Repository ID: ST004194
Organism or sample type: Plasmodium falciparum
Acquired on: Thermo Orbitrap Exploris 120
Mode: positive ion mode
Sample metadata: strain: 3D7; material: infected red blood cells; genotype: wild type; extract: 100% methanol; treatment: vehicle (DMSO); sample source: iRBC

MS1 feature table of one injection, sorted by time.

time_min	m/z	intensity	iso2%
7.37	89.071	6.1e5	-
7.37	318.145	2.9e5	-
7.37	162.076	2.9e5	-
7.37	331.254	2.2e5	-
7.39	186.124	6.8e5	-
7.39	537.166	4.7e5	-
7.39	326.182	2.4e5	-
7.40	104.071	1.6e6	-
7.40	150.112	8.1e5	-
7.40	395.215	5.8e5	-
7.40	212.086	3.2e5	-
7.40	680.013	2.9e5	-
7.40	566.428	2.6e5	-
7.40	655.345	2.3e5	-
7.42	423.235	1.9e6	-
7.42	255.145	1.4e6	-
7.42	175.108	7.4e5	-
7.42	212.090	6.6e5	-
7.42	355.223	5.9e5	-
7.42	679.481	4.5e5	-
7.42	453.371	3.4e5	-
7.42	374.161	3.3e5	-
7.42	227.183	3.2e5	-
7.42	227.169	2.9e5	-
7.42	198.149	2.7e5	-
7.42	377.203	2.2e5	-
7.42	404.276	2.2e5	-
7.43	212.121	2.3e6	-
7.43	298.151	1.4e6	-
7.45	453.316	4.3e5	-
7.45	350.268	3.7e5	-
7.45	239.119	3.0e5	-
7.46	176.128	2.4e5	-
7.49	286.176	1.0e6	-
7.49	453.364	7.9e5	-
7.49	230.158	7.7e5	-
7.49	554.285	6.8e5	-
7.49	679.550	6.2e5	-
7.49	1000.696	2.6e5	-
7.49	626.234	2.3e5	-
7.51	413.207	1.0e6	-
7.51	400.219	4.0e5	-
7.51	312.192	3.8e5	-
7.52	327.170	6.2e5	-
7.52	661.334	2.5e5	-
7.52	956.637	2.3e5	-
7.54	245.186	5.1e5	-
7.54	627.433	4.4e5	-
7.54	571.345	3.8e5	-
7.54	131.118	3.5e5	-
7.54	555.289	2.8e5	-
7.55	581.297	2.1e6	-
7.55	114.066	1.7e6	-
7.55	697.522	1.6e6	-
7.55	95.060	1.2e6	-
7.55	549.748	1.1e6	-
7.55	84.510	9.6e5	-
7.55	194.085	7.9e5	-
7.55	999.687	6.2e5	-
7.55	972.671	3.5e5	-
7.55	307.212	2.7e5	-
7.55	679.561	2.5e5	-
7.57	493.244	5.5e5	-
7.57	246.145	5.4e5	-
7.57	231.134	3.2e5	-
7.57	158.117	3.1e5	-
7.58	81.045	1.7e6	-
7.58	352.165	7.4e5	-
7.58	432.307	3.8e5	-
7.58	1027.719	2.9e5	-
7.58	215.094	2.4e5	-
7.60	162.149	7.5e5	-
7.60	340.273	5.3e5	-
7.60	106.086	4.7e5	-
7.60	172.116	4.4e5	-
7.60	219.098	3.4e5	-
7.60	243.170	2.7e5	-
7.60	116.071	2.3e5	-
7.61	349.767	1.2e6	-
7.61	237.196	5.2e5	-
7.61	484.244	3.6e5	-
7.61	752.559	2.7e5	-
7.63	225.098	1.9e6	-
7.63	998.685	8.2e5	-
7.63	472.176	4.0e5	-
7.63	453.370	3.9e5	-
7.63	227.168	3.2e5	-
7.63	200.128	2.8e5	-
7.65	81.045	1.9e6	-
7.65	710.275	5.6e5	-
7.65	532.254	3.6e5	-
7.65	948.374	3.4e5	-
7.66	213.095	4.8e5	-
7.66	538.119	2.8e5	-
7.66	629.290	2.5e5	-
7.66	443.217	2.5e5	-
7.68	294.155	1.1e6	-
7.68	340.249	4.0e5	-
7.68	791.634	3.6e5	-
7.68	226.102	2.4e5	-
7.69	90.091	2.3e6	-
7.69	190.107	4.1e5	-
7.69	923.399	3.6e5	-
7.69	229.182	3.0e5	-
7.69	99.055	2.4e5	-
7.71	1026.716	4.8e5	-
7.71	657.303	3.0e5	-
7.71	276.144	2.8e5	-
7.72	453.364	8.8e5	-
7.72	628.286	6.8e5	-
7.72	212.102	6.0e5	-
7.72	240.632	5.5e5	-
7.72	893.395	4.7e5	-
7.72	227.183	3.2e5	-
7.72	277.199	2.9e5	-
7.72	480.256	2.4e5	-
7.72	72.811	2.4e5	-
7.74	399.187	8.3e5	-
7.74	567.281	4.7e5	-
7.74	499.405	2.9e5	-
7.74	253.085	2.6e5	-
7.75	239.098	2.3e6	-
7.75	685.300	4.7e5	-
7.75	225.131	4.4e5	-
7.75	272.233	4.2e5	-
7.75	241.113	3.2e5	-
7.75	370.209	3.0e5	-
7.75	578.274	2.7e5	-
7.75	790.845	2.5e5	-
7.75	360.180	2.3e5	-
7.77	656.300	2.0e6	-
7.77	760.645	4.9e5	-
7.77	168.069	2.3e5	-
7.77	187.126	2.2e5	-
7.78	381.177	3.9e5	-
7.78	349.274	3.0e5	-
7.78	255.109	2.9e5	-
7.80	489.767	3.9e5	-
7.80	685.801	3.6e5	-
7.80	613.182	2.6e5	-
7.80	376.221	2.3e5	-
7.81	329.182	9.6e5	-
7.81	511.288	8.7e5	-
7.81	213.095	4.7e5	-
7.81	239.125	3.8e5	-
7.83	75.613	1.4e6	-
7.83	923.899	3.9e5	-
7.83	312.265	2.9e5	-
7.83	90.055	2.7e5	-
7.83	780.553	2.4e5	-
7.84	276.101	1.1e6	-
7.84	244.111	5.4e5	-
7.84	546.303	3.3e5	-
7.84	799.669	2.5e5	-
7.84	680.554	2.4e5	-
7.84	1024.700	2.2e5	-
7.86	804.350	5.5e5	-
7.86	625.237	2.8e5	-
7.86	699.256	2.6e5	-
7.89	235.075	3.4e5	-
7.90	273.655	4.3e5	-
7.90	880.382	3.4e5	-
7.90	684.381	2.3e5	-
7.92	409.212	1.1e6	-
7.92	319.140	8.6e5	-
7.92	768.554	3.1e5	-
7.92	538.163	3.0e5	-
7.92	245.150	2.4e5	-
7.93	239.092	7.5e5	-
7.93	651.338	5.9e5	-
7.93	192.138	4.5e5	-
7.93	477.234	4.3e5	-
7.93	679.481	3.9e5	-
7.93	557.239	3.8e5	-
7.93	453.372	3.7e5	-
7.93	211.181	2.5e5	-
7.93	331.254	2.4e5	-
7.95	302.125	9.0e5	-
7.95	340.273	5.5e5	-
7.95	285.241	5.2e5	-
7.95	276.728	4.5e5	-
7.95	129.102	2.9e5	-
7.95	343.173	2.9e5	-
7.95	100.076	2.3e5	-
7.96	273.084	7.3e5	-
7.96	212.090	4.9e5	-
7.96	453.193	4.5e5	-
7.96	340.246	4.3e5	-
7.96	182.104	4.0e5	-
7.96	432.183	3.9e5	-
7.96	137.049	3.3e5	-
7.96	176.128	2.4e5	-
7.96	198.087	2.2e5	-
7.98	679.353	8.5e5	-
7.98	702.498	7.4e5	-
7.98	453.364	6.7e5	-
7.98	453.323	6.0e5	-
7.98	340.273	5.0e5	-
7.98	885.409	3.5e5	-
7.98	182.190	3.2e5	-
7.98	213.087	2.9e5	-
7.98	238.099	2.8e5	-
7.98	158.096	2.8e5	-
7.98	243.170	2.5e5	-
7.98	690.289	2.4e5	-
7.99	138.043	7.8e5	-
7.99	581.341	4.5e5	-
7.99	213.094	4.0e5	-
7.99	200.128	3.8e5	-
7.99	170.140	2.9e5	-
7.99	174.128	2.3e5	-
8.01	348.773	8.6e5	-
8.01	270.148	3.3e5	-
8.01	229.182	2.7e5	-
8.01	542.428	2.5e5	-
8.02	375.145	1.7e6	-
8.02	112.050	3.1e5	-
8.04	738.289	1.1e6	-
8.04	145.133	9.7e5	-
8.04	259.165	2.8e5	-
8.04	285.167	2.4e5	-
8.05	725.573	3.2e5	-
8.05	243.105	2.4e5	-
8.07	753.260	5.2e5	-
8.07	855.475	4.4e5	-
8.07	760.757	3.9e5	-
8.07	538.119	3.0e5	-
8.07	760.221	2.7e5	-
8.07	533.125	2.4e5	-
8.07	198.149	2.2e5	-
8.09	976.388	7.6e5	-
8.09	370.110	3.6e5	-
8.09	818.367	3.3e5	-
8.09	789.547	2.4e5	-
8.10	466.197	3.3e5	-
8.10	433.193	2.7e5	-
8.10	598.417	2.2e5	-
8.12	964.393	5.5e5	-
8.12	453.366	5.2e5	-
8.12	821.848	3.8e5	-
8.12	845.343	3.3e5	-
8.12	297.159	2.7e5	-
8.12	239.039	2.3e5	-
8.13	939.897	6.2e5	-
8.15	337.679	1.8e6	-
8.15	86.096	1.1e6	-
8.15	211.593	2.8e5	-
8.15	477.158	2.6e5	-
8.16	477.223	2.0e6	-
8.16	159.149	6.9e5	-
8.16	240.118	5.3e5	-
8.16	472.357	5.2e5	-
8.16	130.050	4.1e5	-
8.16	152.038	2.5e5	-
8.18	239.134	1.1e6	-
8.18	76.076	3.5e5	-
8.19	239.091	2.3e6	-
8.19	239.128	8.0e5	-
8.19	382.200	2.4e5	-
8.21	964.894	4.3e5	-
8.21	285.120	3.8e5	-
8.21	195.123	3.7e5	-
8.22	239.088	2.1e6	-
8.22	836.353	8.6e5	-
8.22	477.240	7.0e5	-
8.24	239.125	1.3e6	-
8.24	239.083	1.3e6	-
8.24	239.076	1.1e6	-
8.24	780.851	9.7e5	-
8.24	955.903	5.8e5	-
8.24	221.096	5.2e5	-
8.24	900.401	4.7e5	-
8.24	739.282	4.4e5	-
8.24	204.128	3.6e5	-
8.24	477.147	3.6e5	-
8.25	203.086	1.3e6	-
8.25	956.402	1.3e6	-
8.25	584.438	9.3e5	-
8.25	1032.768	8.4e5	-
8.25	847.401	6.9e5	-
8.25	452.322	4.9e5	-
8.25	715.805	4.5e5	-
8.27	471.354	2.2e6	-
8.27	940.897	3.8e5	-
8.27	419.214	3.8e5	-
8.27	79.701	3.3e5	-
8.27	114.066	2.6e5	-
8.28	781.352	8.4e5	-
8.28	338.181	8.4e5	-
8.28	481.196	7.7e5	-
8.28	79.590	6.4e5	-
8.28	478.231	5.8e5	-
8.28	1034.437	5.4e5	-
8.28	422.178	5.0e5	-
8.28	744.554	4.9e5	-
8.28	206.127	4.4e5	-
8.28	131.118	4.2e5	-
8.28	99.092	3.6e5	-
8.28	119.302	3.3e5	-
8.30	239.085	1.7e6	-
8.30	242.114	7.6e5	-
8.30	719.295	4.1e5	-
8.30	477.270	3.6e5	-
8.31	954.904	2.1e6	-
8.31	477.175	1.1e6	-
8.31	481.206	8.8e5	-
8.31	1033.436	6.5e5	-
8.31	899.901	5.1e5	-
8.31	152.038	4.7e5	-
8.31	81.977	3.8e5	-
8.33	465.274	2.0e6	-
8.33	846.398	1.9e6	-
8.33	1033.102	8.9e5	-
8.33	689.296	6.3e5	-
8.33	105.934	5.4e5	-
8.33	477.246	5.3e5	-
8.33	760.759	4.0e5	-
8.34	612.182	5.7e5	-
8.34	477.254	5.5e5	-
8.34	262.148	4.4e5	-
8.34	901.401	3.1e5	-
8.34	87.100	2.8e5	-
8.36	239.123	2.1e6	-
8.36	239.055	8.8e5	-
8.36	237.090	5.8e5	-
8.36	342.054	4.3e5	-
8.36	538.289	3.5e5	-
8.36	243.101	3.1e5	-
8.37	203.081	9.6e5	-
8.37	76.076	7.8e5	-
8.37	760.424	7.5e5	-
8.37	538.163	4.1e5	-
8.37	788.543	3.1e5	-
8.39	133.133	6.3e5	-
8.39	242.099	6.2e5	-
8.39	926.391	5.2e5	-
8.39	719.303	4.9e5	-
8.39	515.225	3.5e5	-
8.39	99.091	3.3e5	-
8.39	734.278	3.3e5	-
8.39	855.100	3.2e5	-
8.39	174.128	2.2e5	-
8.40	213.094	3.8e5	-
8.40	698.526	3.8e5	-
8.40	964.894	3.7e5	-
8.40	500.190	3.5e5	-
8.40	999.688	3.4e5	-
8.40	477.156	3.0e5	-
8.42	820.847	5.3e5	-
8.42	500.247	3.8e5	-
8.43	855.224	4.1e5	-
8.43	726.289	3.6e5	-
8.45	248.149	6.7e5	-
8.45	965.393	4.0e5	-
8.47	975.385	1.6e6	-
8.47	328.190	1.1e6	-
8.47	906.894	8.1e5	-
8.47	760.537	7.3e5	-
8.47	787.845	7.1e5	-
8.47	760.646	4.7e5	-
8.47	907.395	4.2e5	-
8.47	818.367	3.8e5	-
8.47	940.398	2.8e5	-
8.47	1026.715	2.7e5	-
8.48	186.112	7.7e5	-
8.48	515.161	7.1e5	-
8.48	684.683	6.2e5	-
8.48	679.550	5.5e5	-
8.48	977.383	5.2e5	-
8.48	855.351	4.9e5	-
8.48	237.196	4.0e5	-
8.48	432.183	3.5e5	-
8.48	788.346	3.3e5	-
8.48	198.149	3.3e5	-
8.48	1025.944	3.3e5	-
8.48	538.119	2.9e5	-
8.48	332.182	2.6e5	-
8.50	688.293	2.2e6	-
8.50	499.187	1.8e6	-
8.50	499.244	1.3e6	-
8.50	289.158	7.9e5	-
8.50	627.433	4.8e5	-
8.50	356.185	4.7e5	-
8.50	684.582	4.2e5	-
8.50	684.281	3.9e5	-
8.50	948.374	3.5e5	-
8.50	855.476	3.4e5	-
8.50	690.289	3.2e5	-
8.50	469.339	3.1e5	-
8.50	557.268	3.1e5	-
8.50	507.187	2.6e5	-
8.50	435.332	2.4e5	-
8.50	259.202	2.2e5	-
8.51	342.169	1.8e6	-
8.51	230.248	1.2e6	-
8.51	102.128	1.1e6	-
8.51	511.761	8.8e5	-
8.51	277.062	7.1e5	-
8.51	340.245	5.7e5	-
8.51	162.076	5.5e5	-
